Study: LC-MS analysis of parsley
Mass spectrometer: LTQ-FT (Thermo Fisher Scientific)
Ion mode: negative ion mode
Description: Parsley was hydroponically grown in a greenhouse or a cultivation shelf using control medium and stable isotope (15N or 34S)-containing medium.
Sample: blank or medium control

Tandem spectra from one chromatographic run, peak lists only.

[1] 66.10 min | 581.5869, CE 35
242.2214; 16 | 281.0732; 10 | 303.2836; 17 | 331.1638; 34 | 339.1381; 28 | 395.3869; 61 | 466.1742; 27 | 501.3483; 38 | 512.0251; 13 | 519.6008; 14 | 521.4037; 22 | 523.4800; 11 | 533.1441; 14 | 535.0504; 16 | 535.6549; 14 | 537.3040; 100 | 563.3580; 64 | 564.2643; 13

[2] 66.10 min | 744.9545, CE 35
256.1062; 10 | 280.2949; 8 | 472.4865; 3 | 487.5111; 2 | 507.3337; 44 | 508.4287; 56 | 509.3755; 9 | 555.0635; 3 | 681.0239; 100 | 698.5761; 10 | 699.7150; 5 | 700.9499; 6 | 724.3602; 3 | 726.8457; 4

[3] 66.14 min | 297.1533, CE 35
169.9977; 2 | 179.0391; 2 | 183.0341; 100 | 184.0028; 12 | 197.0167; 7 | 200.0720; 2 | 211.0310; 4 | 228.8698; 3 | 233.2653; 6 | 235.1302; 14 | 240.0365; 2 | 251.0551; 7 | 253.1761; 35 | 261.0273; 3 | 266.8297; 4 | 270.9231; 3 | 279.0768; 28 | 281.2336; 6

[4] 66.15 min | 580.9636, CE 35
251.0975; 16 | 281.0274; 21 | 318.8603; 39 | 332.1120; 27 | 381.0349; 22 | 392.1239; 15 | 417.4120; 17 | 475.4525; 23 | 518.9279; 19 | 533.8546; 20 | 536.7908; 100 | 537.8015; 18 | 542.2142; 21 | 545.3333; 48 | 552.3760; 26 | 553.1743; 24 | 560.0285; 19 | 561.2247; 31

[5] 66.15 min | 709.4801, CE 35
280.3271; 66 | 323.2258; 15 | 447.3975; 28 | 448.2675; 57 | 454.8455; 16 | 480.2526; 7 | 551.4324; 19 | 564.4731; 20 | 576.1655; 17 | 621.9355; 15 | 626.0490; 13 | 653.8827; 16 | 663.8475; 100 | 664.6003; 8 | 665.3776; 13 | 670.7250; 24 | 686.9457; 28 | 688.2004; 8

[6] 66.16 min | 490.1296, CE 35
393.1607; 2 | 444.3454; 8 | 452.2808; 4 | 454.2969; 100 | 470.2903; 3

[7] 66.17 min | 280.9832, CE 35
79.8904; 8 | 97.0167; 19 | 136.0468; 7 | 162.0832; 4 | 180.2081; 6 | 183.1213; 3 | 191.2186; 4 | 201.1758; 3 | 213.0246; 5 | 221.2101; 6 | 225.0043; 4 | 235.1457; 19 | 237.0391; 75 | 239.1375; 5 | 253.1277; 10 | 261.2889; 5 | 263.0879; 79 | 265.1394; 100

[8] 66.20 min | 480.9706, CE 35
168.9887; 47 | 218.8761; 20 | 245.1946; 45 | 253.3151; 19 | 259.2277; 33 | 281.0219; 100 | 317.0693; 18 | 330.9675; 74 | 333.1290; 18 | 388.1883; 16 | 392.9493; 23 | 420.2603; 19 | 435.2847; 60 | 437.1337; 47 | 445.3490; 17 | 461.0964; 15 | 461.8337; 15 | 463.2259; 68

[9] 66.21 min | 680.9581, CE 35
279.3085; 49 | 317.2757; 47 | 330.9898; 81 | 481.3445; 65 | 537.1495; 32 | 553.2290; 40 | 600.7949; 37 | 608.4180; 36 | 623.5828; 27 | 634.2846; 38 | 635.4769; 100 | 636.7117; 86 | 644.1091; 28 | 652.1384; 58 | 657.9786; 52 | 662.2614; 90 | 662.9034; 32 | 663.5159; 44

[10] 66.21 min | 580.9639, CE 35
281.0486; 49 | 331.1329; 93 | 352.9931; 40 | 381.1103; 28 | 421.1032; 46 | 426.8011; 29 | 431.1532; 46 | 484.3279; 100 | 501.3816; 36 | 518.8789; 30 | 519.5638; 27 | 536.3858; 61 | 537.2274; 54 | 543.7592; 52 | 545.2098; 26 | 548.0540; 32 | 561.2153; 26 | 563.5949; 45

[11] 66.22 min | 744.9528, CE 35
253.1433; 3 | 256.2944; 7 | 279.1782; 26 | 280.3224; 10 | 309.2819; 5 | 483.1918; 4 | 507.2546; 80 | 508.3555; 82 | 647.0103; 3 | 663.1277; 5 | 680.9389; 100 | 699.0449; 9 | 699.8314; 3 | 700.9415; 6 | 708.4459; 6 | 725.3955; 10 | 726.1774; 7 | 727.3373; 7

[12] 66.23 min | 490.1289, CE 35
283.2548; 5 | 389.9550; 3 | 393.1635; 3 | 393.9792; 10 | 417.6980; 3 | 430.1399; 2 | 443.4010; 5 | 444.3460; 12 | 446.3496; 3 | 454.2714; 100 | 471.4419; 4 | 472.6894; 3

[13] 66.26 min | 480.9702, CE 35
169.1384; 20 | 241.9354; 17 | 281.1341; 100 | 294.1779; 18 | 331.1664; 90 | 406.8343; 19 | 412.2426; 21 | 413.0006; 19 | 418.2154; 22 | 419.4185; 16 | 421.3327; 18 | 429.4463; 19 | 430.9785; 30 | 434.9506; 30 | 436.8721; 54 | 444.1342; 32 | 445.2077; 15 | 462.5283; 73

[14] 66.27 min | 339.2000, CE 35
119.0915; 5 | 170.0093; 8 | 183.0694; 81 | 184.0146; 23 | 197.0769; 53 | 197.9239; 14 | 211.1504; 11 | 252.9925; 7 | 267.1192; 6 | 268.2919; 6 | 277.3237; 20 | 281.2477; 6 | 295.0644; 46 | 295.8714; 4 | 302.7833; 4 | 319.0104; 12 | 321.0972; 100 | 323.3004; 16

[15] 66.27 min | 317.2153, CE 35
271.0161; 3 | 299.2376; 100 | 301.3010; 4

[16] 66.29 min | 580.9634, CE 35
219.0477; 25 | 281.0923; 34 | 363.8519; 23 | 379.2023; 36 | 391.0494; 26 | 472.0585; 26 | 484.1464; 62 | 501.5126; 34 | 513.6695; 26 | 517.2193; 33 | 527.5836; 52 | 534.4667; 23 | 537.6682; 41 | 543.1562; 64 | 544.2280; 29 | 560.8217; 52 | 562.6879; 100 | 563.6315; 40

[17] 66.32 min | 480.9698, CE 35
168.9550; 54 | 245.1344; 29 | 281.0609; 100 | 296.2360; 22 | 308.1450; 9 | 330.9945; 25 | 338.9985; 10 | 343.0825; 7 | 355.2269; 10 | 396.8147; 12 | 401.3496; 20 | 418.1645; 20 | 427.4204; 8 | 434.4017; 16 | 435.1574; 7 | 439.4100; 17 | 445.3380; 12 | 463.3609; 22

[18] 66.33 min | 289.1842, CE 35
245.1478; 3 | 271.2012; 100 | 273.2430; 4

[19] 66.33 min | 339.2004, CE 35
182.9010; 81 | 185.0939; 4 | 193.1581; 7 | 196.0032; 5 | 196.9996; 66 | 197.9466; 8 | 211.1226; 4 | 212.1237; 5 | 225.1678; 8 | 240.2493; 7 | 271.2384; 4 | 275.3053; 5 | 281.2480; 10 | 295.1854; 63 | 299.0531; 4 | 312.3669; 4 | 321.1759; 100 | 323.2754; 11

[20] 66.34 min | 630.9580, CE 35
280.9529; 38 | 285.8651; 26 | 330.7831; 38 | 369.2941; 21 | 408.1512; 36 | 430.8769; 21 | 443.4420; 17 | 474.2052; 31 | 481.0585; 19 | 548.4337; 17 | 556.6807; 36 | 562.7760; 28 | 568.8330; 74 | 584.3997; 71 | 590.9507; 28 | 611.1061; 100 | 612.7114; 56 | 624.8580; 16

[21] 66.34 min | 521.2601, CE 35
265.3138; 7 | 370.2870; 7 | 391.6683; 12 | 431.0316; 12 | 441.7626; 16 | 453.9592; 13 | 455.0305; 15 | 461.2701; 11 | 473.3593; 11 | 475.0969; 100 | 477.1712; 16 | 483.9829; 9 | 485.2661; 36 | 489.4512; 7 | 493.4225; 13 | 502.6644; 13 | 503.2926; 26 | 514.0239; 9

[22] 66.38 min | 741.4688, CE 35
277.2742; 9 | 433.1365; 3 | 505.2770; 100 | 543.4412; 5 | 565.9855; 3 | 604.9667; 5 | 637.2224; 5 | 643.3825; 4 | 657.0490; 3 | 686.0003; 5 | 702.3257; 3 | 721.1592; 5 | 722.9341; 10

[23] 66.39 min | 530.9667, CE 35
281.0302; 55 | 301.3608; 21 | 326.9660; 24 | 331.1902; 53 | 332.0620; 31 | 380.9294; 28 | 422.7818; 23 | 434.9170; 24 | 457.3424; 26 | 471.3699; 34 | 473.0370; 27 | 484.9361; 45 | 486.6904; 23 | 487.3817; 43 | 492.9771; 62 | 494.2990; 27 | 512.2792; 100 | 513.3540; 69

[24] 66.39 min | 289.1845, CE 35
271.2014; 100 | 273.1472; 3

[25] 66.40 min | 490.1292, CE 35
283.2936; 4 | 394.1476; 4 | 429.4543; 3 | 443.5292; 15 | 444.4247; 17 | 454.2859; 100 | 469.3820; 3 | 471.9509; 4 | 472.8843; 4 | 473.5662; 3

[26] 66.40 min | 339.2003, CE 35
183.0672; 100 | 183.9854; 9 | 186.0072; 7 | 197.0462; 67 | 198.0443; 15 | 239.2332; 9 | 268.8508; 27 | 271.2936; 6 | 274.9698; 9 | 277.2085; 15 | 281.2896; 7 | 293.1805; 14 | 295.0602; 66 | 296.9189; 6 | 307.2159; 6 | 309.2561; 9 | 321.2971; 93 | 323.2465; 19

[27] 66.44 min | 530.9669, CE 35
169.1246; 66 | 268.9668; 33 | 281.1088; 31 | 331.1396; 65 | 384.2805; 46 | 449.0437; 42 | 463.0934; 42 | 467.9904; 32 | 469.3187; 88 | 474.9283; 32 | 484.4798; 70 | 494.9924; 30 | 495.9529; 45 | 499.8909; 34 | 507.1953; 49 | 512.0894; 74 | 512.9160; 100 | 528.9410; 30

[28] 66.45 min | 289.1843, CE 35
271.1847; 100

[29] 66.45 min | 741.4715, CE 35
277.2952; 23 | 413.4667; 3 | 458.9968; 5 | 484.0184; 3 | 505.3578; 100 | 534.8998; 3 | 655.1918; 2 | 657.1251; 3 | 667.6330; 5 | 672.9675; 6 | 677.2479; 5 | 683.6769; 2 | 686.8626; 3 | 694.8956; 3 | 702.2314; 3 | 721.0443; 4 | 722.8297; 7 | 723.5168; 5

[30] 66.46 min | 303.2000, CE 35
285.2048; 100

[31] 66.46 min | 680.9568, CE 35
251.2058; 19 | 279.2172; 74 | 281.1297; 30 | 341.0667; 25 | 368.8333; 13 | 415.4619; 13 | 434.2930; 26 | 505.3643; 17 | 537.0411; 15 | 554.8671; 60 | 583.4521; 46 | 593.9896; 17 | 617.5168; 47 | 634.0876; 21 | 637.1022; 63 | 644.4526; 26 | 657.9821; 100 | 663.6802; 14

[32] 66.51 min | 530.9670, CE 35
218.9225; 44 | 269.0002; 29 | 276.9213; 24 | 281.1011; 100 | 331.1371; 96 | 339.7391; 21 | 357.0742; 19 | 359.1929; 27 | 363.1906; 22 | 381.1265; 26 | 402.7418; 23 | 451.1195; 24 | 465.8856; 39 | 484.0183; 27 | 485.0751; 56 | 511.0204; 19 | 512.0092; 76 | 512.9221; 53

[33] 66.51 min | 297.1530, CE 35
93.1068; 3 | 170.0299; 2 | 179.1421; 3 | 182.9940; 100 | 184.1439; 4 | 186.0414; 3 | 197.1332; 10 | 198.1316; 4 | 211.7577; 3 | 225.1480; 4 | 229.2738; 6 | 233.2850; 18 | 235.1604; 13 | 249.0857; 3 | 253.0854; 41 | 269.2903; 4 | 279.2264; 27 | 281.0811; 12

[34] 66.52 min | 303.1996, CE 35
285.2721; 100

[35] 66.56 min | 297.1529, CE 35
121.0812; 2 | 138.9308; 3 | 148.1188; 2 | 183.0369; 100 | 184.0896; 12 | 197.1503; 15 | 211.1830; 4 | 212.2315; 4 | 224.7983; 3 | 233.2789; 9 | 235.2863; 6 | 237.0799; 7 | 239.0422; 2 | 249.1810; 3 | 253.3026; 15 | 269.1900; 2 | 279.2256; 37 | 281.1335; 26

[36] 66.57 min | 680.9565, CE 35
269.0191; 15 | 280.9576; 51 | 332.2093; 69 | 356.2349; 16 | 380.7872; 66 | 391.4673; 7 | 422.4263; 21 | 431.1501; 12 | 480.9429; 23 | 618.2244; 19 | 623.0433; 13 | 643.6778; 12 | 647.4113; 12 | 661.2025; 48 | 663.1119; 100

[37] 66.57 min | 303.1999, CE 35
285.2010; 100 | 287.1629; 4

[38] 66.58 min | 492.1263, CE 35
293.0802; 3 | 323.2301; 4 | 342.9888; 4 | 375.0606; 3 | 418.2060; 3 | 432.1749; 6 | 445.3104; 75 | 446.2841; 47 | 448.0770; 8 | 454.1754; 62 | 456.2575; 100 | 463.4582; 5 | 473.2550; 3 | 473.9556; 7

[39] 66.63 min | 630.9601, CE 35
298.1609; 51 | 350.4232; 34 | 381.1210; 100 | 382.2281; 23 | 405.4678; 45 | 432.3409; 22 | 471.3129; 50 | 530.6358; 25 | 536.0775; 25 | 544.6204; 22 | 562.9786; 25 | 568.6003; 41 | 571.0016; 67 | 584.7554; 60 | 597.4697; 39 | 611.7560; 21 | 613.0644; 27 | 613.8062; 35

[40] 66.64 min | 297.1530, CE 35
182.9782; 100 | 183.8856; 8 | 209.2306; 7 | 212.0106; 6 | 222.9189; 3 | 225.0627; 3 | 231.0994; 3 | 235.2050; 10 | 235.8443; 2 | 239.0540; 3 | 251.0879; 5 | 253.0504; 22 | 279.1683; 23 | 281.0418; 6

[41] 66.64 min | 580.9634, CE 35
281.2203; 51 | 331.2766; 33 | 374.9144; 29 | 381.0205; 49 | 417.3209; 23 | 431.3824; 23 | 512.5897; 19 | 521.2375; 27 | 522.4697; 21 | 534.4437; 100 | 535.4715; 30 | 537.2386; 98 | 537.8959; 19 | 542.4378; 21 | 560.8156; 52 | 562.9871; 47 | 571.2175; 34 | 572.3770; 35

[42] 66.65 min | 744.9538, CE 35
256.2712; 11 | 277.3210; 4 | 279.3163; 12 | 280.3467; 10 | 430.2139; 3 | 456.2898; 3 | 484.4609; 5 | 507.3519; 64 | 508.4114; 100 | 509.4871; 6 | 636.8839; 5 | 645.0174; 5 | 681.0721; 95 | 698.3683; 8 | 699.4422; 3 | 701.0519; 4 | 726.8300; 5 | 727.8162; 3

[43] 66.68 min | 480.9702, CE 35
168.9313; 54 | 216.8007; 21 | 219.1716; 53 | 245.1089; 59 | 266.9045; 20 | 270.2958; 19 | 280.8517; 66 | 282.2230; 23 | 311.0923; 21 | 331.0433; 100 | 417.0274; 31 | 422.2806; 24 | 435.1419; 21 | 436.3694; 24 | 437.2646; 98 | 445.1701; 38 | 463.1916; 37 | 465.3235; 49

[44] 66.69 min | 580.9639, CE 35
169.1832; 59 | 221.9035; 25 | 281.0184; 73 | 305.2314; 39 | 331.1604; 57 | 355.9707; 44 | 372.8541; 100 | 381.2529; 90 | 390.2932; 76 | 415.0558; 84 | 484.2095; 70 | 488.5745; 33 | 534.2557; 55 | 535.4639; 47 | 536.3714; 56 | 541.0468; 27 | 563.6325; 46 | 565.6354; 44

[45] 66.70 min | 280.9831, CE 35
139.0751; 2 | 175.1651; 2 | 184.9532; 4 | 193.1543; 2 | 211.2626; 3 | 221.2720; 8 | 235.0823; 6 | 237.1498; 74 | 238.9063; 3 | 241.2224; 4 | 253.3040; 6 | 263.1048; 86 | 264.2188; 3 | 265.1040; 100 | 279.0097; 3

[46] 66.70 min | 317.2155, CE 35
273.2096; 3 | 299.2600; 100 | 301.2277; 3

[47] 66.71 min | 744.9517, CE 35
280.1918; 5 | 414.0569; 3 | 489.8737; 2 | 506.6993; 11 | 507.4985; 50 | 508.3184; 74 | 545.1775; 3 | 681.0249; 100 | 698.5768; 6 | 699.9962; 10 | 700.7834; 6 | 708.8976; 7 | 726.5419; 5 | 735.3670; 3

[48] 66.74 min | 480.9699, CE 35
168.8930; 62 | 219.1404; 21 | 245.0587; 26 | 281.1296; 21 | 289.2201; 10 | 313.3315; 11 | 331.0945; 100 | 397.1100; 21 | 406.7081; 11 | 416.7855; 11 | 418.1964; 25 | 419.7789; 21 | 431.0891; 14 | 435.0285; 18 | 436.0897; 19 | 437.4174; 9 | 461.2170; 24 | 462.8188; 51

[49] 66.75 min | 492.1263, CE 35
293.0785; 2 | 343.0673; 2 | 392.0655; 2 | 418.5007; 2 | 428.0067; 3 | 434.3235; 6 | 440.8661; 4 | 445.2870; 52 | 446.3466; 26 | 448.1158; 6 | 454.2422; 30 | 455.1634; 3 | 456.2494; 100 | 473.7744; 9 | 482.8712; 2

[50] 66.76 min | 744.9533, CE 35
255.1779; 5 | 278.2795; 5 | 279.1509; 13 | 280.3240; 16 | 416.1829; 4 | 484.1885; 8 | 487.5860; 4 | 507.2676; 74 | 508.3363; 100 | 509.2281; 5 | 607.5925; 5 | 639.7215; 7 | 681.0551; 89 | 698.6859; 9 | 701.0041; 7 | 706.5197; 4 | 726.3705; 6 | 726.9974; 5

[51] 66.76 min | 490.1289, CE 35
159.1116; 3 | 417.7557; 2 | 421.8890; 3 | 443.2580; 6 | 444.2740; 10 | 452.3275; 3 | 454.1400; 100 | 470.1710; 6 | 470.9563; 3 | 472.0671; 9 | 472.8341; 3

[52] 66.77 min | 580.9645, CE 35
219.7756; 19 | 281.0228; 18 | 293.2262; 14 | 318.7648; 17 | 391.4501; 31 | 450.4509; 15 | 460.1886; 19 | 465.1914; 13 | 484.1716; 14 | 490.8287; 41 | 501.2894; 17 | 518.3034; 13 | 521.1782; 25 | 534.9351; 21 | 537.0666; 13 | 561.1804; 33 | 562.7173; 100 | 570.5898; 27

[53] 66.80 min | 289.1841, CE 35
271.2523; 100

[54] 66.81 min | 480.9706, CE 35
166.9860; 21 | 255.9333; 34 | 281.2754; 22 | 331.1560; 93 | 350.9413; 29 | 376.9981; 26 | 392.9847; 21 | 418.9384; 37 | 421.4173; 46 | 423.3000; 39 | 433.4878; 36 | 435.2833; 100 | 437.2322; 97 | 444.7276; 56 | 445.4473; 45 | 461.2344; 39 | 461.8929; 22 | 463.1971; 74

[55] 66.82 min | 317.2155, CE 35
270.9796; 4 | 273.0681; 4 | 299.2133; 100 | 301.1168; 4

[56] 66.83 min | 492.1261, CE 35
225.7376; 2 | 293.0175; 5 | 306.2140; 5 | 362.2724; 2 | 374.1338; 3 | 375.6578; 2 | 379.7451; 3 | 412.8217; 3 | 419.5104; 3 | 430.2724; 4 | 441.3572; 3 | 445.3611; 44 | 446.4155; 35 | 454.1126; 52 | 456.1954; 100 | 473.8828; 12

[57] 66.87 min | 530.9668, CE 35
169.0999; 37 | 269.1673; 71 | 280.9203; 30 | 283.3054; 64 | 331.0427; 99 | 378.7939; 59 | 429.3655; 30 | 431.2247; 97 | 434.2581; 37 | 452.6536; 44 | 461.9690; 29 | 473.0032; 62 | 484.2773; 74 | 486.3593; 100 | 487.1674; 66 | 511.8719; 63 | 513.2559; 32 | 515.7437; 32

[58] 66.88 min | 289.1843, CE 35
271.2053; 100 | 273.2059; 3

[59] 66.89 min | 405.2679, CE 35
245.1242; 4 | 277.2060; 6 | 288.9513; 18 | 299.3026; 4 | 311.9182; 8 | 317.0493; 4 | 326.1263; 12 | 341.3479; 15 | 355.3395; 9 | 359.3415; 100 | 361.2897; 38 | 362.2336; 6 | 369.8335; 24 | 373.2767; 6 | 387.2620; 86 | 388.9961; 6 | 390.9471; 4 | 396.3979; 6

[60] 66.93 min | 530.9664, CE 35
219.0105; 16 | 281.0078; 31 | 300.9652; 10 | 331.1262; 100 | 416.9878; 16 | 432.4590; 14 | 434.2200; 22 | 446.2878; 17 | 463.8148; 13 | 466.9711; 15 | 484.2780; 12 | 485.1696; 16 | 486.4308; 13 | 487.2939; 16 | 492.0018; 14 | 494.1246; 45 | 512.3532; 25 | 513.3873; 35

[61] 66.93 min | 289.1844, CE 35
271.1763; 100

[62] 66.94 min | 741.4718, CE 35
277.2795; 5 | 282.0895; 6 | 395.0719; 2 | 413.1672; 2 | 505.4005; 100 | 641.0783; 3 | 673.3624; 3 | 695.4540; 3 | 709.5217; 3

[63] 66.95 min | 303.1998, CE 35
258.8990; 3 | 285.2200; 100 | 287.2787; 2

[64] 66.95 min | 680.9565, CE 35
251.3046; 30 | 283.2570; 24 | 297.1522; 36 | 351.0064; 19 | 381.0935; 34 | 411.3203; 18 | 419.1727; 24 | 431.0499; 61 | 465.2625; 31 | 480.7723; 100 | 509.1162; 43 | 532.2593; 28 | 572.1999; 22 | 600.3700; 28 | 622.3136; 43 | 634.9794; 40 | 637.0937; 18 | 663.3818; 46

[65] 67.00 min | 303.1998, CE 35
285.2237; 100 | 287.0837; 5

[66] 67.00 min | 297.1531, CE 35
126.9036; 3 | 169.8377; 7 | 182.9651; 100 | 184.1135; 14 | 197.1018; 6 | 198.0176; 5 | 211.0722; 4 | 217.2229; 3 | 225.0078; 2 | 233.2521; 6 | 235.2553; 5 | 250.9861; 7 | 253.1759; 26 | 269.1129; 6 | 279.2580; 27 | 281.1579; 13

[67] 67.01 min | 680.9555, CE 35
218.9921; 35 | 279.0872; 50 | 280.9690; 29 | 311.1556; 73 | 318.9719; 49 | 448.2411; 29 | 474.6600; 44 | 506.3615; 46 | 522.1580; 66 | 530.8111; 35 | 580.2501; 42 | 615.4144; 57 | 626.4014; 58 | 634.4308; 80 | 636.6880; 69 | 660.0739; 73 | 661.0458; 89 | 663.0109; 100

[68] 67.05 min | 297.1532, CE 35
169.8455; 2 | 182.9924; 100 | 183.9881; 8 | 197.0589; 8 | 198.1213; 8 | 226.9748; 3 | 233.2475; 4 | 235.2928; 5 | 253.2304; 23 | 261.1145; 3 | 269.3004; 3 | 279.1478; 20 | 281.0709; 18

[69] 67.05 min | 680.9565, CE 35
331.1672; 76 | 349.0518; 18 | 350.3073; 82 | 445.9487; 58 | 458.2335; 58 | 479.1887; 48 | 482.1198; 37 | 485.4249; 41 | 499.6111; 23 | 591.5554; 22 | 593.2811; 19 | 601.5088; 26 | 634.5497; 100 | 636.3508; 50 | 637.3857; 20 | 644.3331; 42 | 662.8016; 32 | 663.5781; 17

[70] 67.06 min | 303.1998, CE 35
285.2541; 100 | 287.2179; 3

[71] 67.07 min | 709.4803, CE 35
277.3443; 10 | 279.2256; 100 | 282.3097; 14 | 377.2641; 5 | 447.3579; 20 | 454.1923; 8 | 519.3034; 12 | 566.4838; 4 | 616.8341; 6 | 622.4966; 5 | 642.0341; 17 | 647.5420; 6 | 656.3058; 6 | 664.0145; 7 | 675.3204; 12 | 678.0752; 18 | 691.8829; 15 | 693.0921; 30

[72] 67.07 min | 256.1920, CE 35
183.9602; 5 | 195.1126; 93 | 212.2012; 6 | 238.2799; 14 | 239.2067; 100

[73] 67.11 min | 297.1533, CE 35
182.9798; 100 | 184.0166; 7 | 198.0420; 6 | 211.8896; 2 | 229.0408; 3 | 235.1618; 2 | 237.1256; 5 | 251.1328; 3 | 253.2038; 27 | 256.7770; 3 | 264.7437; 3 | 279.2193; 17 | 281.1311; 11

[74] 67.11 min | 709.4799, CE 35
279.2993; 100 | 280.3338; 89 | 362.2204; 8 | 399.4264; 8 | 430.2291; 5 | 447.2466; 26 | 448.2756; 6 | 483.2679; 5 | 551.1470; 5 | 553.8586; 15 | 663.7419; 9 | 664.4825; 7 | 666.2824; 14 | 683.6981; 10 | 691.1450; 12 | 691.9162; 9 | 692.5406; 6 | 693.2187; 5
